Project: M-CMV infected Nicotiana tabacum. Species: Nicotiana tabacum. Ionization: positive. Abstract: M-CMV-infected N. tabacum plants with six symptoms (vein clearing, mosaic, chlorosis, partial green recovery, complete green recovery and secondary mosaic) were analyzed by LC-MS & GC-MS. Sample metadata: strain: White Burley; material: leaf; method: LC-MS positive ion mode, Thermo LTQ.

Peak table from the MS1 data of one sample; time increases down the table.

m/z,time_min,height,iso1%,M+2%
230.9,0.75,7.6e4,-,-
434.0,0.76,3.2e5,17,4
193.0,0.76,2.6e5,9,-
226.1,0.77,5.5e5,12,3
98.0,0.77,2.9e5,11,-
272.1,0.77,2.9e5,12,-
118.1,0.78,1.6e5,-,-
286.2,0.79,5.6e5,-,-
131.1,0.79,3.4e5,10,-
210.1,0.80,1.3e6,8,2
184.1,0.80,6.2e4,-,-
242.1,0.81,7.9e4,-,-
175.1,0.82,4.2e5,10,4
174.2,0.82,7.4e4,-,-
360.1,0.82,2.5e6,14,3
702.0,0.82,2.4e5,22,9
325.1,0.82,1.1e5,11,-
145.0,0.82,7.9e4,-,-
522.2,0.82,6.0e4,22,-
255.2,0.83,5.0e5,13,2
335.2,0.83,2.5e5,14,3
287.2,0.84,1.1e5,-,-
144.1,0.84,9.7e4,-,-
701.4,0.84,5.9e4,-,-
677.0,0.84,5.7e4,25,9
150.1,0.84,1.5e5,-,-
102.0,0.85,8.4e5,7,-
84.0,0.85,5.1e5,9,-
272.2,0.86,1.1e5,21,4
330.2,0.87,1.4e5,14,4
172.1,0.87,6.9e4,-,-
161.1,0.88,1.1e5,-,-
267.1,0.88,8.4e4,18,-
256.2,0.88,6.9e4,12,8
152.0,0.88,6.6e5,7,-
322.0,0.88,1.3e5,21,-
135.0,0.89,1.7e5,-,-
340.1,0.89,6.0e4,-,-
136.0,0.90,4.1e6,8,-
330.1,0.92,9.2e4,14,-
